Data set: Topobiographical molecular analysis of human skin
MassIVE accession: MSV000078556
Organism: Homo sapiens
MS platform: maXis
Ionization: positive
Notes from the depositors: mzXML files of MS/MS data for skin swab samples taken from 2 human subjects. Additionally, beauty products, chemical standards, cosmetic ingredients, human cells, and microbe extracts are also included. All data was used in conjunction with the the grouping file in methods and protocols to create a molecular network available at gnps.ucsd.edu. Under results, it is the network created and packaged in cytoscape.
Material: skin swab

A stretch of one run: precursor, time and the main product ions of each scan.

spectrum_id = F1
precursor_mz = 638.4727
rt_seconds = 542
|| m/z (Th) || relative abundance ||
|| 115.1096 || 0.170 ||
|| 117.0899 || 0.089 ||
|| 157.1221 || 0.044 ||
|| 173.1514 || 0.131 ||
|| 175.1333 || 0.063 ||
|| 231.1969 || 0.065 ||
|| 233.1733 || 0.086 ||
|| 269.7163 || 0.050 ||
|| 270.2187 || 0.037 ||
|| 289.2328 || 0.040 ||
|| 298.7371 || 0.097 ||
|| 330.2383 || 0.044 ||
|| 347.2722 || 0.050 ||
|| 369.2523 || 0.034 ||
|| 371.2329 || 0.037 ||
|| 430.2873 || 0.038 ||
|| 463.3528 || 0.036 ||
|| 598.4775 || 0.042 ||
|| 626.9757 || 0.209 ||
|| 627.4752 || 0.189 ||
|| 627.9744 || 0.067 ||
|| 628.4759 || 0.059 ||
|| 629.4539 || 0.134 ||
|| 629.9540 || 0.040 ||
|| 630.4532 || 0.050 ||
|| 631.5135 || 0.043 ||
|| 635.4886 || 1.000 ||
|| 635.9905 || 0.915 ||
|| 636.4929 || 0.402 ||
|| 638.4669 || 0.883 ||

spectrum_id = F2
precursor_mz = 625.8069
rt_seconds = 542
|| m/z (Th) || relative abundance ||
|| 115.1104 || 0.405 ||
|| 117.0889 || 0.355 ||
|| 173.1507 || 0.579 ||
|| 174.1553 || 0.306 ||
|| 175.1316 || 0.347 ||
|| 189.1427 || 0.347 ||
|| 214.1501 || 0.364 ||
|| 231.1913 || 0.554 ||
|| 233.1720 || 0.479 ||
|| 269.7172 || 0.339 ||
|| 298.7356 || 0.314 ||
|| 415.3226 || 0.281 ||
|| 459.0333 || 0.256 ||
|| 617.4673 || 0.388 ||
|| 617.8009 || 0.471 ||
|| 618.1320 || 0.736 ||
|| 618.4734 || 0.331 ||
|| 619.1202 || 0.471 ||
|| 619.4488 || 0.521 ||
|| 619.7986 || 0.298 ||
|| 620.7690 || 0.355 ||
|| 622.4166 || 0.289 ||
|| 623.1434 || 1.000 ||
|| 623.4800 || 0.744 ||
|| 623.8091 || 0.488 ||
|| 624.1447 || 0.496 ||

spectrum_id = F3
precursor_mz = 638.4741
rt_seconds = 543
|| m/z (Th) || relative abundance ||
|| 115.1105 || 0.129 ||
|| 116.1153 || 0.024 ||
|| 117.0902 || 0.057 ||
|| 173.1517 || 0.140 ||
|| 174.1516 || 0.028 ||
|| 175.1302 || 0.055 ||
|| 214.1546 || 0.026 ||
|| 231.1938 || 0.080 ||
|| 232.1957 || 0.028 ||
|| 233.1758 || 0.051 ||
|| 243.1732 || 0.047 ||
|| 269.7193 || 0.059 ||
|| 270.2195 || 0.041 ||
|| 289.2341 || 0.034 ||
|| 298.7397 || 0.052 ||
|| 299.2424 || 0.025 ||
|| 301.2164 || 0.029 ||
|| 327.7590 || 0.035 ||
|| 347.2769 || 0.024 ||
|| 356.7852 || 0.024 ||
|| 538.4275 || 0.022 ||
|| 626.9734 || 0.176 ||
|| 627.4764 || 0.186 ||
|| 627.9791 || 0.118 ||
|| 628.4848 || 0.029 ||
|| 629.4544 || 0.075 ||
|| 629.9552 || 0.048 ||
|| 635.4890 || 0.982 ||
|| 635.9079 || 0.022 ||
|| 635.9918 || 1.000 ||
|| 636.4920 || 0.356 ||
|| 638.4677 || 0.740 ||

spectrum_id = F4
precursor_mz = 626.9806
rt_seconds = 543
|| m/z (Th) || relative abundance ||
|| 115.1100 || 0.361 ||
|| 117.0905 || 0.167 ||
|| 173.1541 || 0.707 ||
|| 174.1532 || 0.160 ||
|| 185.1313 || 0.167 ||
|| 215.1542 || 0.129 ||
|| 231.1924 || 0.327 ||
|| 233.1725 || 0.217 ||
|| 234.1731 || 0.205 ||
|| 241.1964 || 0.167 ||
|| 269.7157 || 0.163 ||
|| 272.0605 || 0.125 ||
|| 272.1935 || 0.346 ||
|| 289.2334 || 0.129 ||
|| 291.2133 || 0.133 ||
|| 298.7356 || 0.285 ||
|| 299.2410 || 0.175 ||
|| 311.2189 || 0.125 ||
|| 327.7611 || 0.144 ||
|| 328.7624 || 0.129 ||
|| 330.2240 || 0.141 ||
|| 359.7559 || 0.152 ||
|| 423.8486 || 0.125 ||
|| 503.3655 || 0.144 ||
|| 618.1370 || 0.171 ||
|| 619.1187 || 0.182 ||
|| 620.1123 || 0.129 ||
|| 621.4401 || 0.156 ||
|| 623.4791 || 0.346 ||
|| 623.8148 || 0.167 ||
|| 624.1533 || 0.152 ||
|| 624.4835 || 0.129 ||
|| 624.7911 || 0.548 ||
|| 625.1313 || 0.806 ||
|| 625.4630 || 0.357 ||
|| 626.9736 || 1.000 ||

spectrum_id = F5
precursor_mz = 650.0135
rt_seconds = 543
|| m/z (Th) || relative abundance ||
|| 101.0553 || 0.092 ||
|| 115.1118 || 0.111 ||
|| 117.0889 || 0.083 ||
|| 141.1105 || 0.088 ||
|| 173.1479 || 0.106 ||
|| 231.1387 || 0.097 ||
|| 233.0673 || 0.120 ||
|| 252.1528 || 0.124 ||
|| 258.9926 || 0.088 ||
|| 301.7046 || 0.111 ||
|| 307.0984 || 0.106 ||
|| 308.2912 || 0.092 ||
|| 313.1520 || 0.092 ||
|| 337.1013 || 0.235 ||
|| 338.1079 || 0.088 ||
|| 354.2863 || 0.101 ||
|| 434.3669 || 0.088 ||
|| 481.9060 || 0.097 ||
|| 601.7166 || 0.097 ||
|| 614.5079 || 0.092 ||
|| 625.3934 || 0.097 ||
|| 626.9717 || 0.078 ||
|| 641.0375 || 0.147 ||
|| 646.4525 || 0.129 ||
|| 646.9254 || 0.092 ||
|| 646.9688 || 0.092 ||
|| 647.6841 || 0.101 ||
|| 647.7701 || 0.097 ||
|| 647.9550 || 0.083 ||
|| 648.1385 || 0.092 ||
|| 648.4298 || 0.203 ||
|| 650.0073 || 1.000 ||

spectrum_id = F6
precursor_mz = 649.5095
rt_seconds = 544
|| m/z (Th) || relative abundance ||
|| 107.9660 || 0.044 ||
|| 115.1109 || 0.118 ||
|| 117.0890 || 0.053 ||
|| 123.9441 || 0.046 ||
|| 173.1502 || 0.123 ||
|| 174.1555 || 0.053 ||
|| 222.2041 || 0.046 ||
|| 243.1734 || 0.069 ||
|| 252.2001 || 0.056 ||
|| 289.2280 || 0.058 ||
|| 335.1740 || 0.049 ||
|| 337.1018 || 0.299 ||
|| 386.3126 || 0.046 ||
|| 485.2812 || 0.058 ||
|| 568.8680 || 0.051 ||
|| 579.3386 || 0.044 ||
|| 595.0537 || 0.056 ||
|| 602.2190 || 0.046 ||
|| 603.8106 || 0.044 ||
|| 627.4727 || 0.044 ||
|| 629.2676 || 0.062 ||
|| 640.9924 || 0.081 ||
|| 641.4968 || 0.076 ||
|| 641.5711 || 0.051 ||
|| 642.4980 || 0.056 ||
|| 643.7838 || 0.056 ||
|| 645.9471 || 0.197 ||
|| 646.4498 || 0.123 ||
|| 646.9419 || 0.160 ||
|| 647.4543 || 0.102 ||
|| 647.7700 || 0.062 ||
|| 649.5042 || 1.000 ||

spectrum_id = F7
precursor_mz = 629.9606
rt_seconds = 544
|| m/z (Th) || relative abundance ||
|| 115.1111 || 0.493 ||
|| 117.0887 || 0.309 ||
|| 173.1532 || 0.606 ||
|| 174.1660 || 0.195 ||
|| 175.1297 || 0.129 ||
|| 214.1521 || 0.408 ||
|| 231.1961 || 0.945 ||
|| 232.1924 || 0.188 ||
|| 233.1736 || 0.206 ||
|| 241.2015 || 0.191 ||
|| 243.1741 || 0.143 ||
|| 269.7207 || 0.268 ||
|| 272.1956 || 0.195 ||
|| 289.2372 || 0.206 ||
|| 298.7401 || 0.129 ||
|| 299.2425 || 0.169 ||
|| 301.2149 || 0.151 ||
|| 311.2185 || 0.118 ||
|| 327.7585 || 0.283 ||
|| 330.2364 || 0.165 ||
|| 347.2824 || 0.169 ||
|| 348.2887 || 0.228 ||
|| 357.2853 || 0.136 ||
|| 405.3165 || 0.210 ||
|| 406.3263 || 0.118 ||
|| 407.3023 || 0.118 ||
|| 415.3277 || 0.151 ||
|| 429.2909 || 0.125 ||
|| 626.4660 || 0.132 ||
|| 626.7841 || 0.404 ||
|| 626.9752 || 1.000 ||
|| 627.1140 || 0.302 ||
|| 627.4758 || 0.981 ||
|| 627.9772 || 0.599 ||
|| 628.0925 || 0.132 ||
|| 629.9516 || 0.493 ||

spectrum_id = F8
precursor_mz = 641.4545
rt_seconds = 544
|| m/z (Th) || relative abundance ||
|| 115.1101 || 0.046 ||
|| 117.0908 || 0.023 ||
|| 173.1525 || 0.110 ||
|| 174.1560 || 0.034 ||
|| 214.1504 || 0.033 ||
|| 231.1968 || 0.047 ||
|| 243.1770 || 0.035 ||
|| 272.1914 || 0.033 ||
|| 301.2194 || 0.028 ||
|| 313.1977 || 0.021 ||
|| 330.2379 || 0.026 ||
|| 429.2816 || 0.025 ||
|| 629.4539 || 0.070 ||
|| 629.9531 || 0.072 ||
|| 630.4558 || 0.027 ||
|| 630.9548 || 0.035 ||
|| 637.9673 || 0.896 ||
|| 638.4692 || 1.000 ||
|| 638.9693 || 0.575 ||
|| 639.4706 || 0.185 ||
|| 641.4465 || 0.248 ||

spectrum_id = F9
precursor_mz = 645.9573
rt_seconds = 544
|| m/z (Th) || relative abundance ||
|| 101.0933 || 0.135 ||
|| 115.0815 || 0.123 ||
|| 117.0876 || 0.166 ||
|| 139.0692 || 0.129 ||
|| 299.2370 || 0.153 ||
|| 327.7610 || 0.141 ||
|| 337.1010 || 0.147 ||
|| 357.2901 || 0.172 ||
|| 388.7940 || 0.160 ||
|| 401.1413 || 0.129 ||
|| 479.7349 || 0.160 ||
|| 561.3909 || 0.129 ||
|| 576.4995 || 0.135 ||
|| 586.7171 || 0.123 ||
|| 637.4309 || 0.251 ||
|| 638.8043 || 0.184 ||
|| 639.0506 || 0.141 ||
|| 640.1317 || 0.129 ||
|| 640.7958 || 0.129 ||
|| 640.9903 || 0.356 ||
|| 641.4861 || 0.153 ||
|| 641.9482 || 0.215 ||
|| 642.4416 || 0.209 ||
|| 642.4800 || 0.245 ||
|| 642.6744 || 0.141 ||
|| 642.8300 || 0.166 ||
|| 643.0626 || 0.141 ||
|| 643.1785 || 0.153 ||
|| 643.8016 || 0.147 ||
|| 644.1443 || 0.319 ||
|| 645.9538 || 1.000 ||

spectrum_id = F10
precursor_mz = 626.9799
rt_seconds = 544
|| m/z (Th) || relative abundance ||
|| 115.1113 || 0.249 ||
|| 117.0892 || 0.246 ||
|| 173.1511 || 0.688 ||
|| 174.1558 || 0.151 ||
|| 175.1327 || 0.181 ||
|| 214.1536 || 0.099 ||
|| 231.1943 || 0.252 ||
|| 233.1744 || 0.231 ||
|| 241.1960 || 0.105 ||
|| 243.1735 || 0.097 ||
|| 251.1846 || 0.115 ||
|| 269.7187 || 0.320 ||
|| 270.2179 || 0.119 ||
|| 272.1978 || 0.217 ||
|| 289.2367 || 0.171 ||
|| 291.2150 || 0.159 ||
|| 298.7369 || 0.252 ||
|| 299.2372 || 0.153 ||
|| 301.2155 || 0.185 ||
|| 327.7581 || 0.183 ||
|| 330.2340 || 0.099 ||
|| 347.2794 || 0.111 ||
|| 356.7759 || 0.201 ||
|| 357.2815 || 0.121 ||
|| 444.3537 || 0.087 ||
|| 619.4521 || 0.183 ||
|| 619.7880 || 0.099 ||
|| 621.4196 || 0.087 ||
|| 623.4768 || 0.089 ||
|| 624.4789 || 0.127 ||
|| 624.7972 || 0.394 ||
|| 625.1277 || 0.342 ||
|| 625.4615 || 0.215 ||
|| 626.9761 || 1.000 ||

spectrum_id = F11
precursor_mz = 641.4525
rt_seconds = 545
|| m/z (Th) || relative abundance ||
|| 115.1118 || 0.026 ||
|| 173.1522 || 0.053 ||
|| 174.1543 || 0.022 ||
|| 214.1543 || 0.021 ||
|| 231.1921 || 0.022 ||
|| 243.1742 || 0.034 ||
|| 272.1949 || 0.031 ||
|| 301.2128 || 0.025 ||
|| 487.3130 || 0.023 ||
|| 629.4500 || 0.060 ||
|| 629.9505 || 0.064 ||
|| 630.4575 || 0.035 ||
|| 637.9655 || 0.661 ||
|| 638.4670 || 1.000 ||
|| 638.9687 || 0.442 ||
|| 639.4694 || 0.153 ||
|| 641.4456 || 0.250 ||

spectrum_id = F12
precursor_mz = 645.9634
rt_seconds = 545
|| m/z (Th) || relative abundance ||
|| 109.0998 || 0.319 ||
|| 115.1135 || 0.333 ||
|| 117.0903 || 0.855 ||
|| 173.1532 || 1.000 ||
|| 233.1712 || 0.464 ||
|| 269.7207 || 0.391 ||
|| 289.2433 || 0.333 ||
|| 290.1483 || 0.348 ||
|| 301.8978 || 0.435 ||
|| 337.1063 || 0.362 ||
|| 405.3170 || 0.464 ||
|| 426.2955 || 0.333 ||
|| 612.4442 || 0.377 ||
|| 637.9401 || 0.826 ||
|| 639.1407 || 0.333 ||
|| 640.9880 || 0.449 ||
|| 641.4954 || 0.826 ||
|| 641.9478 || 0.478 ||
|| 642.4509 || 0.608 ||
|| 642.8404 || 0.348 ||
|| 642.9520 || 0.507 ||
|| 643.1533 || 0.333 ||
|| 643.5081 || 0.348 ||
|| 643.9045 || 0.406 ||
|| 644.1337 || 0.652 ||
|| 644.1714 || 0.319 ||
